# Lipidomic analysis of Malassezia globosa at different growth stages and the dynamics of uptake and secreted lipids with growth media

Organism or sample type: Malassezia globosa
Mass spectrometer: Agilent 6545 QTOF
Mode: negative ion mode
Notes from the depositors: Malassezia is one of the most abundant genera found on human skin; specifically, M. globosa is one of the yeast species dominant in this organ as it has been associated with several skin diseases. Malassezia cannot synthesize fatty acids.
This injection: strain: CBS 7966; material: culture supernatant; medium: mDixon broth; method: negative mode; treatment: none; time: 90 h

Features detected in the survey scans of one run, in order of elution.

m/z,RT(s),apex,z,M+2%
114.005,1428,1.9e3,-,-
305.048,1428,1.8e3,-,-
318.104,1428,1.7e3,-,-
264.056,1428,1.6e3,-,-
260.007,1428,1.1e3,-,-
1604.372,1428,1.1e3,-,-
317.107,1428,1.1e3,-,-
755.533,1428,1.0e3,-,-
454.292,1428,9.9e2,-,-
216.054,1429,1.6e3,-,-
313.218,1429,1.5e3,1,-
173.061,1429,1.3e3,-,-
149.009,1429,1.2e3,-,-
172.064,1429,1.1e3,-,-
190.004,1429,1.0e3,-,-
509.318,1429,2.5e3,-,-
144.052,1429,2.2e3,-,-
133.010,1429,1.9e3,-,-
274.060,1429,1.7e3,-,-
319.100,1429,1.5e3,-,-
203.000,1429,1.4e3,-,-
289.059,1429,1.4e3,-,-
607.459,1429,1.3e3,1,-
132.013,1429,1.3e3,-,-
272.985,1429,1.2e3,-,-
146.991,1429,9.9e2,-,-
115.001,1429,2.4e3,-,-
418.325,1429,2.2e3,-,-
217.054,1429,1.6e3,-,-
277.055,1429,1.3e3,-,-
414.311,1429,1.2e3,-,-
315.078,1429,1.2e3,-,-
1753.411,1430,1.5e3,1,-
292.054,1430,1.3e3,-,-
104.000,1430,1.1e3,-,-
289.108,1430,9.5e2,-,-
161.004,1430,9.8e2,-,-
1529.354,1430,9.1e2,-,-
430.272,1430,2.5e3,-,-
500.365,1430,1.8e3,-,-
372.067,1430,1.2e3,-,-
1750.416,1430,1.0e3,-,-
248.961,1430,9.5e2,-,-
255.233,1430,9.4e2,-,-
275.057,1431,1.8e3,-,-
203.016,1431,1.1e3,-,-
298.049,1431,1.5e3,-,-
399.294,1431,1.3e3,-,-
559.313,1431,1.2e3,-,-
294.182,1431,1.0e3,-,-
205.053,1431,2.0e3,-,-
224.029,1431,1.3e3,-,-
1909.430,1431,1.2e3,1,-
415.316,1432,2.0e3,-,-
1915.428,1432,1.2e3,1,-
1910.429,1432,1.1e3,1,-
1937.434,1432,2.4e3,1,-
1603.372,1432,1.2e3,-,-
462.314,1432,1.1e3,-,-
1528.355,1432,1.0e3,-,-
1937.425,1432,1.8e3,1,-
265.148,1432,1.1e3,-,-
415.308,1433,2.3e3,-,-
502.364,1433,1.5e3,-,-
299.045,1433,9.5e2,-,-
517.317,1433,1.1e3,-,-
528.452,1433,9.5e2,-,-
587.362,1434,9.7e2,-,-
415.323,1434,2.3e3,-,-
487.363,1435,1.7e3,-,-
157.014,1435,1.1e3,-,-
770.624,1435,1.1e3,1,-
462.332,1435,9.8e2,-,-
503.315,1435,9.3e2,-,-
444.322,1436,1.5e3,-,-
500.310,1437,9.1e2,-,-
326.189,1437,1.5e3,-,-
157.015,1438,1.5e3,-,-
457.320,1439,1.1e3,-,-
813.600,1439,1.1e3,1,-
265.052,1439,1.3e3,-,-
755.625,1440,2.1e3,-,-
462.313,1441,1.3e3,-,-
490.317,1441,1.0e3,-,-
559.313,1441,1.0e3,-,-
157.011,1441,9.7e2,-,-
543.318,1441,1.5e3,-,-
340.204,1441,9.8e2,-,-
531.318,1442,1.5e3,-,-
460.332,1442,1.1e3,-,-
504.301,1442,9.5e2,-,-
982.990,1442,9.3e2,-,-
573.310,1442,9.9e2,-,-
112.007,1443,1.5e3,-,-
491.320,1443,9.5e2,-,-
174.007,1443,1.4e3,-,-
501.306,1444,1.2e3,-,-
532.320,1445,1.0e3,-,-
503.303,1445,9.1e2,-,-
756.627,1445,1.4e3,-,-
471.316,1445,9.3e2,-,-
559.328,1446,9.2e2,-,-
312.174,1446,1.1e3,-,-
517.324,1446,1.0e3,-,-
163.004,1447,1.0e3,-,-
769.622,1447,1.7e3,-,-
530.321,1447,1.4e3,-,-
593.132,1447,1.0e3,-,-
487.360,1448,1.9e3,-,-
340.203,1448,1.4e3,-,-
428.308,1448,1.1e3,-,-
335.013,1448,1.0e3,-,-
118.899,1448,9.5e2,-,-
116.928,1448,1.6e3,-,-
175.874,1448,9.6e2,-,-
399.313,1449,1.6e3,-,-
429.304,1449,1.6e3,-,-
430.306,1449,9.6e2,-,-
103.057,1449,9.4e2,-,-
1826.432,1450,2.0e3,-,-
609.560,1450,9.6e2,-,-
455.287,1450,9.1e2,-,-
289.058,1450,2.1e3,-,-
216.054,1450,1.5e3,-,-
156.013,1450,1.2e3,-,-
189.022,1450,9.9e2,-,-
1824.431,1450,1.7e3,-,-
530.468,1450,1.6e3,-,-
313.218,1450,1.6e3,-,-
261.005,1450,1.6e3,-,-
174.007,1450,1.2e3,-,-
374.111,1450,1.1e3,-,-
275.057,1451,2.3e3,-,-
264.057,1451,2.2e3,-,-
319.100,1451,2.2e3,-,-
265.052,1451,2.2e3,-,-
713.623,1451,1.6e3,-,-
289.109,1451,1.4e3,-,-
128.001,1451,1.4e3,-,-
225.026,1451,1.4e3,-,-
1177.784,1451,1.3e3,-,-
317.107,1451,1.2e3,-,-
260.008,1451,1.1e3,-,-
218.032,1451,9.0e2,-,-
318.104,1451,2.5e3,-,-
217.053,1451,2.2e3,-,-
303.055,1451,1.5e3,-,-
247.062,1451,1.5e3,-,-
305.104,1451,1.4e3,-,-
557.350,1451,1.2e3,-,-
117.000,1451,1.1e3,-,-
1825.430,1451,2.1e3,-,-
276.058,1451,1.4e3,-,-
543.302,1451,1.3e3,-,-
157.015,1451,1.2e3,-,-
1676.393,1451,1.2e3,-,-
246.065,1451,9.5e2,-,-
203.000,1452,1.6e3,-,-
172.065,1452,1.5e3,-,-
157.012,1452,1.2e3,-,-
404.104,1452,1.2e3,-,-
714.626,1452,9.7e2,-,-
375.107,1452,9.3e2,-,-
277.055,1452,2.3e3,-,-
1827.429,1452,1.7e3,1,54
405.099,1452,1.1e3,-,-
529.319,1452,1.0e3,-,-
102.006,1452,1.3e3,-,-
230.050,1452,1.1e3,-,-
201.020,1452,9.9e2,-,-
607.460,1453,1.8e3,-,-
299.259,1453,1.0e3,-,-
383.318,1453,9.2e2,-,-
1677.393,1453,1.8e3,-,-
203.016,1453,1.0e3,-,-
445.086,1453,9.2e2,-,-
415.309,1454,2.3e3,-,-
299.203,1454,1.1e3,-,-
685.547,1454,9.4e2,-,-
495.300,1454,9.3e2,-,-
200.059,1454,1.5e3,-,-
1529.355,1454,1.2e3,-,-
543.444,1454,1.1e3,1,-
371.263,1454,1.1e3,-,-
202.002,1454,1.0e3,-,-
1036.992,1454,9.3e2,-,-
206.014,1454,9.2e2,-,-
783.563,1454,9.2e2,-,-
510.320,1454,1.4e3,-,-
1679.391,1454,1.3e3,-,-
502.321,1454,1.0e3,-,-
161.005,1454,1.0e3,-,-
460.334,1455,1.7e3,-,-
136.892,1455,1.2e3,-,-
118.900,1455,1.1e3,-,-
223.044,1455,1.0e3,-,-
403.268,1455,9.4e2,-,-
134.865,1455,2.1e3,-,-
1604.374,1455,1.2e3,-,-
167.039,1455,1.1e3,-,-
